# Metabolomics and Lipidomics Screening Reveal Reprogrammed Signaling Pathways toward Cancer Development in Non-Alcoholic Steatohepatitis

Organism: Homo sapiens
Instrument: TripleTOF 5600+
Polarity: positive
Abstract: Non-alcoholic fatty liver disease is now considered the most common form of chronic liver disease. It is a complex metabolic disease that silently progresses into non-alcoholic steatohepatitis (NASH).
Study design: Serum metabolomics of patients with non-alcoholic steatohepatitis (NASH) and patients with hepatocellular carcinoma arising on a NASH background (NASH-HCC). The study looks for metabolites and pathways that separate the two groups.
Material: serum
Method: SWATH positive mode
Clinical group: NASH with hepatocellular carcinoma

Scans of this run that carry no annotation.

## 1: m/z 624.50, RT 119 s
135.001:999 150.975:313 162.047:296 191.039:232 196.861:203 203.052:310 250.919:209 254.822:201 256.819:357 260.945:187 270.974:269 304.974:416 310.876:196 315.004:460 355.068:485 359.028:274 362.930:267 430.698:190 432.691:232 610.183:550 611.190:342 612.180:244

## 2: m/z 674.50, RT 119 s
135.002:999 150.976:262 203.051:335 254.823:271 256.819:340 260.949:216 270.977:303 304.974:500 306.963:314 308.880:266 310.873:230 315.001:436 320.940:202 342.049:209 359.026:393 362.936:342 372.734:188 429.093:225 432.695:231 480.848:205 488.653:228 654.723:184

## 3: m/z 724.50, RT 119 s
135.002:999 150.978:368 191.039:377 203.052:666 270.980:378 304.975:752 306.968:348 308.880:294 310.879:333 315.005:384 332.018:242 359.030:500 362.931:440 364.930:250 478.850:233 480.848:286 486.753:262 544.703:260 590.859:271 596.766:273 598.757:238 602.677:233

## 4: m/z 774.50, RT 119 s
203.053:469 304.976:468 359.028:475 430.698:704 432.691:540 488.650:715 490.654:815 492.654:484 546.611:679 548.610:999 550.608:718 604.578:489 606.564:982 608.567:608 622.542:496 664.522:914 666.522:528 668.523:586 680.510:496 722.488:879 726.479:490 764.734:495

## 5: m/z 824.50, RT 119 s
135.002:999 203.052:971 304.974:495 315.003:627 359.024:669 488.661:637 548.610:618 604.569:574 606.574:599 656.729:495 662.530:511 664.530:718 666.523:819 668.517:577 688.536:482 726.498:468 780.452:930 782.430:764 801.704:643 802.756:520 814.545:591 818.428:508

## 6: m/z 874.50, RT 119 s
135.002:627 203.049:546 712.678:415 714.674:456 720.578:513 778.440:736 780.438:637 782.449:999 784.428:725 796.421:438 798.420:643 800.411:469 802.401:468 811.722:527 830.562:834 850.654:469 852.479:847 852.715:452 854.492:589 856.621:577 862.534:761 869.723:489

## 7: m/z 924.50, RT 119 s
696.607:528 716.691:603 724.747:509 740.642:545 780.457:687 782.464:619 784.443:634 796.419:890 798.418:999 800.421:839 802.409:624 812.401:500 816.372:539 866.543:516 884.562:580 902.738:926 904.549:984 906.549:836 912.595:532 914.576:684 918.605:763 920.482:535

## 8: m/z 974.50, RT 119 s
780.443:999 782.439:963 784.441:763 786.446:331 796.422:655 798.420:751 800.425:689 802.412:382 850.462:383 861.553:365 863.548:347 866.550:337 952.632:447 954.666:377 956.305:519 956.637:487 957.630:426 958.306:377 958.618:518 960.665:386 964.333:347 968.621:379

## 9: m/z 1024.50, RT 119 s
780.443:931 782.447:999 784.446:667 786.435:535 794.426:313 796.427:727 798.412:504 800.411:459 802.411:380 814.366:305 862.695:300 890.555:745 906.562:356 942.642:303 1001.616:300 1005.645:390 1013.574:539 1016.284:480 1018.277:404 1020.273:367 1020.529:391 1022.278:403

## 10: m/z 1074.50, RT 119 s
780.436:586 782.440:902 784.445:590 796.435:592 834.499:713 836.506:542 888.539:603 906.530:717 965.592:606 1021.725:598 1050.695:536 1051.740:535 1057.358:999 1058.237:732 1058.512:657 1058.590:874 1062.597:561 1064.488:732 1066.415:563 1066.557:585 1068.360:538 1070.599:787

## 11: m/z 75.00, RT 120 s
53.001:37 53.038:35 55.052:62 57.056:32 58.064:103 59.058:455 59.862:31 60.043:999 61.039:299 69.042:34 70.064:41 72.081:48

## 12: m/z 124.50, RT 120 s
55.055:157 56.050:88 57.058:53 58.065:816 59.073:355 60.044:133 60.081:45 61.040:81 69.070:34 70.066:333 71.065:52 72.082:312 80.948:80 83.061:45 84.044:107 84.081:181 91.056:37 104.108:45 114.067:121 116.073:58 118.087:999 119.090:70

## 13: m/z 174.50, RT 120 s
58.064:128 59.067:157 60.080:126 70.064:614 80.947:236 84.080:142 85.027:160 90.976:84 102.091:94 103.038:195 110.069:93 116.070:109 118.086:999 119.087:97 135.003:279 143.116:86 157.097:476 158.095:82 162.112:849 163.116:96 166.084:90 171.076:99

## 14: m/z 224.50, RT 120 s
70.064:60 80.947:248 82.944:72 90.976:115 127.121:59 135.003:573 144.102:499 145.102:91 149.023:124 157.099:67 158.965:61 159.063:59 162.048:133 164.921:78 177.061:61 187.056:66 191.042:90 203.052:999 204.056:148 205.159:193 219.176:61 220.178:69

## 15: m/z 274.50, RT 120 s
80.946:496 82.943:148 90.975:75 96.919:75 135.001:922 138.903:71 140.901:56 149.021:999 150.023:141 150.975:103 158.962:85 160.033:76 162.048:385 164.921:143 165.012:68 191.038:72 198.861:59 203.051:527 205.084:53 216.920:69 225.034:67 226.950:61

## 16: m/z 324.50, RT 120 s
80.946:212 82.944:70 90.975:39 96.920:40 135.001:999 136.004:47 136.046:37 138.906:50 150.976:87 160.032:64 162.049:205 164.919:112 191.038:137 203.051:444 204.056:52 216.922:77 220.066:39 250.916:37 256.824:42 260.947:56 270.975:65 301.139:52

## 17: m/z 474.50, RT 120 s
80.948:159 135.003:999 150.976:187 162.050:230 191.043:165 196.866:151 198.862:158 216.921:204 221.084:145 250.922:124 254.823:192 256.821:246 258.814:155 270.979:218 304.974:208 314.782:136 315.004:130 341.018:360 342.021:169 359.029:149 429.092:212 445.119:309

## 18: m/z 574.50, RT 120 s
135.002:999 150.975:303 162.049:258 191.040:258 196.863:117 203.052:267 250.917:130 254.824:145 256.822:227 260.948:214 270.979:245 304.975:326 306.972:137 308.878:173 310.881:126 315.001:320 326.849:114 332.022:116 359.032:204 362.934:163 364.935:125 372.741:114

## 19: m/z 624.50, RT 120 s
135.003:999 150.978:450 162.050:222 191.042:243 198.862:226 203.053:442 250.921:219 254.826:331 256.824:360 260.950:313 270.980:288 304.978:559 310.876:230 315.005:387 355.070:540 359.034:385 430.697:263 432.698:213 490.661:215 610.185:817 611.190:426 612.180:367

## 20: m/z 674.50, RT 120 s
135.003:999 150.978:400 191.041:278 203.055:470 256.821:327 270.978:285 304.979:497 306.974:297 308.882:365 310.878:323 315.005:410 359.031:442 362.937:333 364.938:212 372.737:218 430.694:242 488.655:271 492.653:276 542.709:224 654.732:221 656.727:241 660.878:271

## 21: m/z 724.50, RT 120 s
135.004:999 150.977:487 191.041:313 203.053:755 250.922:286 270.983:417 304.978:740 306.976:308 310.877:281 315.008:559 359.034:542 362.935:431 364.933:371 386.082:296 480.847:479 540.814:282 548.616:297 594.779:308 596.767:336 600.899:303 708.785:373 712.693:302

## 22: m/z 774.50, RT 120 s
135.002:582 203.051:572 304.974:519 430.696:739 432.688:712 490.652:626 546.611:999 548.610:896 550.607:628 562.582:529 604.570:845 606.574:919 608.563:959 622.545:468 662.536:482 664.536:832 666.526:727 668.521:685 680.511:612 722.487:464 724.480:677 770.637:619

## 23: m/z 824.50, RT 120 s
135.003:990 304.977:620 315.008:624 359.032:773 592.862:559 608.568:528 666.521:619 720.479:518 724.488:644 780.442:740 782.448:999 784.450:858 786.448:643 800.403:534 800.743:691 802.418:721 810.406:637 814.391:667 816.397:552 816.732:578 820.775:627 822.754:540

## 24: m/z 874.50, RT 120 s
203.052:371 315.010:339 716.713:343 718.586:324 748.770:350 778.437:416 780.448:668 782.452:999 784.445:516 802.425:313 830.584:358 836.594:401 852.467:435 852.527:354 855.524:362 858.706:324 860.729:356 862.528:325 862.683:325 864.572:326 867.713:489 868.720:316

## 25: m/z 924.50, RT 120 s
135.005:601 203.054:813 536.831:579 774.633:643 780.448:647 782.452:999 784.447:539 796.429:932 798.411:825 800.432:769 802.411:638 883.701:668 901.768:673 902.760:539 904.518:994 904.734:575 906.519:577 908.643:756 910.631:881 913.706:582 918.606:601 922.635:645

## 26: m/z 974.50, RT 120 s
664.522:319 780.437:732 782.438:999 784.445:902 786.441:502 796.415:515 798.424:779 800.398:556 802.419:488 807.592:388 904.516:329 952.315:465 953.658:487 954.311:393 954.617:402 956.316:447 958.312:500 960.625:437 962.616:449 966.635:458 968.615:458 971.702:341

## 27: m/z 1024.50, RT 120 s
203.053:393 776.446:425 778.433:413 780.440:527 782.442:999 784.431:601 786.431:486 796.410:589 798.427:662 800.416:420 820.784:409 832.500:454 892.531:409 906.523:612 918.653:446 1003.550:449 1006.413:438 1014.282:777 1016.274:584 1018.261:553 1020.647:390 1022.393:584

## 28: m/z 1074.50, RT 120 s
135.002:342 219.029:322 778.453:378 780.455:735 782.443:999 784.442:521 788.451:356 800.400:347 850.477:330 856.543:371 888.545:447 890.574:365 944.591:348 1018.437:374 1036.394:509 1051.555:321 1052.656:412 1058.514:398 1062.434:369 1064.396:517 1066.027:445 1068.511:353

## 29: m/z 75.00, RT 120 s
53.003:43 55.053:88 56.049:47 57.057:36 58.064:69 59.057:689 59.861:34 60.005:40 60.043:999 61.038:378 62.040:39 70.064:113 72.080:83

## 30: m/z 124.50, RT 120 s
55.054:162 56.049:76 57.056:56 58.065:852 59.071:323 60.044:87 61.039:53 70.064:314 71.060:35 72.080:240 80.946:82 83.059:34 84.042:36 84.080:200 86.067:32 91.054:34 98.095:46 104.104:50 114.065:98 116.070:72 118.086:999 119.088:129

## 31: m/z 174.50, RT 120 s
58.064:157 59.069:199 60.080:154 70.064:698 80.947:325 82.945:132 84.079:127 85.028:199 90.976:141 103.037:208 110.070:113 116.070:167 118.086:999 130.087:149 135.002:334 143.119:88 157.097:523 158.099:95 160.097:97 162.112:946 163.117:175 166.085:98

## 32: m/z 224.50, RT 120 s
80.948:185 82.945:76 90.977:125 129.070:50 135.003:530 144.101:416 145.105:44 149.022:78 157.098:51 158.965:76 159.064:58 162.050:125 164.922:86 187.058:44 191.040:128 203.054:999 204.056:105 205.061:46 205.160:221 217.117:46 219.177:59 220.184:74

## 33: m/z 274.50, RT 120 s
80.948:431 82.945:142 90.977:67 96.923:87 135.002:992 138.906:82 140.067:61 149.023:999 150.023:144 150.978:133 158.962:77 160.035:86 162.050:364 164.920:151 165.012:69 203.053:576 205.084:106 216.921:127 219.082:60 225.036:105 226.950:87 267.058:76

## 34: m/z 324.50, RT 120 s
80.947:213 82.943:71 135.003:999 136.005:55 136.048:51 138.907:56 140.903:39 150.976:119 160.036:53 162.050:211 164.920:142 191.041:147 192.052:43 196.866:39 198.863:38 203.053:478 216.924:85 218.924:49 220.071:37 260.947:76 270.978:70 301.140:55

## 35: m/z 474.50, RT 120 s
135.002:999 150.975:202 162.050:273 191.040:257 216.925:208 221.083:184 254.825:234 256.822:307 260.950:212 270.978:266 304.975:283 314.781:222 341.017:368 342.038:208 359.034:181 362.932:256 364.928:209 369.122:167 429.089:256 445.121:518 446.119:264 447.121:168

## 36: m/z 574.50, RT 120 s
135.002:999 150.976:200 162.049:205 191.038:199 203.053:165 250.920:147 254.824:138 256.821:231 258.821:112 260.949:237 270.980:224 272.795:109 304.973:246 306.975:124 308.880:122 310.877:121 315.006:250 326.855:114 359.030:173 362.936:105 374.737:156 390.715:122

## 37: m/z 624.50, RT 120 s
135.003:999 150.977:317 162.052:213 191.040:260 203.054:267 250.919:188 254.827:257 256.822:337 260.950:180 270.978:347 304.979:300 308.880:237 310.876:196 315.006:344 355.076:467 359.031:288 364.936:187 430.706:262 432.698:188 610.187:605 611.188:369 612.187:327

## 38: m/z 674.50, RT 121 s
135.003:999 150.977:326 162.050:267 191.040:306 203.051:405 250.919:296 254.824:228 256.821:349 270.979:333 304.977:676 306.973:285 308.878:407 310.878:372 315.007:481 359.029:348 362.933:254 364.934:221 386.079:213 430.693:225 490.656:245 654.726:217 656.720:227

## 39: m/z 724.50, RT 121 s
135.001:999 203.052:576 270.976:313 304.974:473 306.974:286 308.880:370 315.001:577 359.025:572 362.937:369 538.811:394 548.610:332 568.718:363 592.856:273 598.751:340 628.720:279 702.881:323 709.803:315 710.773:479 712.679:290 714.681:417 716.681:590 722.773:282

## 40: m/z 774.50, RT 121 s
135.002:628 203.051:498 304.972:582 315.001:479 432.689:537 488.655:654 546.612:567 548.605:741 550.609:511 552.611:498 564.575:521 604.574:551 606.565:954 608.562:673 662.550:595 664.536:999 666.530:836 668.519:564 682.498:589 724.489:453 738.455:440 740.466:466

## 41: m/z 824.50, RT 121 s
135.005:611 203.054:847 304.974:454 359.033:504 606.581:452 608.555:440 664.535:698 664.767:473 666.521:459 722.480:506 726.493:481 780.443:497 782.464:626 784.451:858 800.430:491 804.704:446 810.769:999 812.400:435 814.404:465 820.798:539 820.921:467 822.778:512

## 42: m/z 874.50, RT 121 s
383.121:421 662.525:441 664.527:452 745.646:426 778.448:765 780.442:999 782.442:972 784.446:850 796.393:524 798.411:662 802.423:690 819.561:488 851.750:498 852.480:713 852.757:485 854.694:613 856.563:587 858.701:629 864.531:531 866.434:503 866.688:430 867.586:474

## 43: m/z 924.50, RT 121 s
203.052:541 359.031:455 778.438:425 782.448:512 786.456:757 794.425:519 796.418:619 798.414:634 800.420:999 806.654:678 829.703:410 867.676:417 898.629:424 902.610:504 906.595:536 908.533:520 908.659:490 910.526:951 912.732:428 915.607:524 915.736:631 922.511:496

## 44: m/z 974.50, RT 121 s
203.050:572 748.468:318 780.449:693 782.446:529 784.444:999 796.428:380 798.419:370 800.413:626 802.422:421 812.421:500 814.412:332 930.700:409 952.744:333 956.323:528 958.308:487 960.306:376 962.421:434 962.654:502 964.680:532 968.719:379 969.448:362 972.264:521

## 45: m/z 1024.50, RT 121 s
203.049:281 780.446:715 782.439:999 784.434:655 788.429:368 796.406:401 798.408:517 800.426:619 888.555:490 890.547:338 892.567:414 910.510:320 956.437:381 962.390:306 1001.716:370 1009.374:300 1012.323:288 1013.695:625 1014.265:755 1016.268:384 1018.262:303 1020.291:292

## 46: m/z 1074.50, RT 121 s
203.050:465 778.460:463 780.443:923 782.434:757 784.447:879 798.409:379 800.412:382 836.491:479 852.471:322 890.549:693 892.562:367 894.542:645 900.569:515 942.592:584 1052.415:999 1060.557:358 1061.638:318 1064.391:362 1066.435:640 1067.568:323 1070.472:439 1072.418:320

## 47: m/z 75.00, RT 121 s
53.001:44 55.053:68 56.050:36 57.058:59 58.063:69 59.057:713 59.852:39 60.043:999 61.038:366 69.042:32 70.064:67 72.080:49

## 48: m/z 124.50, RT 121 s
55.054:143 56.050:83 57.057:40 58.065:792 59.073:334 60.045:114 60.081:31 61.040:60 65.039:30 70.066:269 72.081:241 80.948:69 84.045:70 84.081:197 96.080:33 98.097:50 104.107:31 114.067:82 116.073:57 118.087:999 119.090:91

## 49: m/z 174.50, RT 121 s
59.061:180 60.081:130 70.065:481 80.948:241 82.945:100 84.080:118 85.028:165 90.977:124 102.091:87 103.040:189 110.070:104 116.070:153 118.086:755 130.089:139 135.003:332 145.051:94 157.097:560 158.099:107 162.112:999 163.050:101 163.114:105 166.084:100

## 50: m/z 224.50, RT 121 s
80.948:263 82.944:88 90.976:165 96.921:71 100.076:61 135.002:583 144.101:588 145.100:92 149.023:125 157.097:62 158.964:78 162.049:127 164.919:90 177.060:67 187.057:63 191.038:117 203.052:999 204.056:164 205.061:73 205.158:265 219.173:61 220.181:75

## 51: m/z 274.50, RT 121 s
80.947:520 82.944:181 90.976:111 96.921:67 104.989:50 135.002:957 138.905:82 140.069:51 149.023:999 150.025:129 150.975:101 158.964:58 160.031:70 162.050:334 164.921:155 191.038:58 203.052:479 205.086:56 216.924:69 225.034:63 226.952:50 267.064:53

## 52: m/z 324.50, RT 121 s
80.946:213 82.944:55 96.921:54 135.002:999 136.004:43 136.047:46 138.906:46 150.975:104 160.032:55 162.048:199 164.921:134 191.039:145 196.864:57 198.862:38 203.051:421 216.922:98 220.066:35 222.876:34 250.920:39 260.948:50 270.978:58 301.140:56

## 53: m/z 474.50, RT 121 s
80.948:156 135.002:999 150.976:178 162.051:264 191.040:202 196.865:146 198.862:154 207.029:135 216.922:213 254.825:193 256.821:234 258.818:137 270.978:224 304.976:188 310.876:162 341.018:315 342.021:181 343.015:150 359.031:174 362.932:145 429.093:186 445.120:241

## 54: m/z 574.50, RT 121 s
135.004:999 150.976:246 162.052:218 191.043:229 203.053:285 216.924:137 250.925:140 254.825:145 256.823:208 258.819:152 260.950:260 270.979:285 304.978:331 308.881:134 310.878:162 315.005:414 320.948:147 332.030:140 359.032:254 362.938:135 372.738:158 456.876:148

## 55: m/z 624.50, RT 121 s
135.003:999 150.978:239 162.050:234 191.040:186 203.052:376 219.026:207 254.826:232 256.822:355 270.978:340 304.976:363 308.882:265 310.875:210 315.001:475 355.072:371 356.071:185 359.034:292 364.927:186 430.691:235 432.693:188 610.184:852 611.187:486 612.183:359

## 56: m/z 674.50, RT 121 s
135.003:999 150.977:342 162.050:216 191.040:234 203.052:582 250.919:340 254.823:290 256.820:328 270.977:455 304.976:581 306.971:271 310.875:280 315.005:474 359.031:346 364.926:217 429.095:209 430.691:280 432.699:223 480.843:287 534.901:268 538.810:274 540.799:244

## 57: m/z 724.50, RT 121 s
135.002:999 150.977:281 191.040:340 203.050:574 219.026:213 260.947:250 270.977:341 304.971:672 306.969:286 308.875:258 310.875:380 315.000:438 359.028:579 362.931:310 364.928:331 480.848:224 534.895:224 538.817:250 552.768:204 554.729:204 600.750:205 622.755:208

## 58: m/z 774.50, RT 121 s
135.002:440 203.053:676 430.700:529 432.695:473 488.659:592 546.616:523 548.608:999 550.608:764 564.579:444 602.590:419 604.571:467 606.575:824 608.555:764 624.540:428 662.541:401 664.525:966 666.529:555 680.515:381 682.503:423 722.494:367 724.490:486 758.224:359

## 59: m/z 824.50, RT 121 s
135.004:999 203.054:791 315.008:762 359.033:579 546.619:581 548.612:768 604.673:513 606.572:472 608.580:613 624.690:504 626.540:468 664.526:524 666.523:453 668.527:468 714.677:450 718.600:486 780.447:568 782.425:569 784.441:682 802.717:462 804.858:512 807.719:510

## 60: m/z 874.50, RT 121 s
135.003:812 191.043:403 203.051:639 304.976:400 320.946:427 359.027:620 374.747:392 452.801:417 598.755:393 622.562:390 664.532:454 738.545:409 780.433:999 782.435:797 784.430:566 796.421:365 798.401:410 800.390:380 853.798:411 854.565:392 858.601:575 862.520:365

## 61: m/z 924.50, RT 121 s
203.052:513 784.445:585 786.448:634 788.486:487 796.423:983 798.419:871 800.430:999 802.411:638 819.576:513 834.469:451 858.785:525 865.545:474 868.712:528 901.722:767 903.781:750 904.541:766 906.542:541 908.569:782 911.594:489 912.656:488 913.808:487 922.484:598

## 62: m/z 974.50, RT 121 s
780.440:843 782.431:906 784.432:662 796.417:609 798.418:913 800.406:546 852.492:531 916.336:652 950.796:629 952.353:548 954.650:581 956.318:835 958.301:550 960.320:999 960.608:684 962.312:486 962.633:763 967.756:702 969.660:736 970.065:533 970.283:502 972.299:606

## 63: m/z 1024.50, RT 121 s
203.053:577 778.454:350 780.456:776 782.451:999 784.437:823 786.446:736 794.433:470 796.457:430 798.431:844 802.416:711 840.410:332 852.477:336 906.568:470 924.524:431 958.612:371 1006.703:462 1009.665:366 1012.302:332 1014.296:366 1016.271:451 1018.631:465 1020.432:468
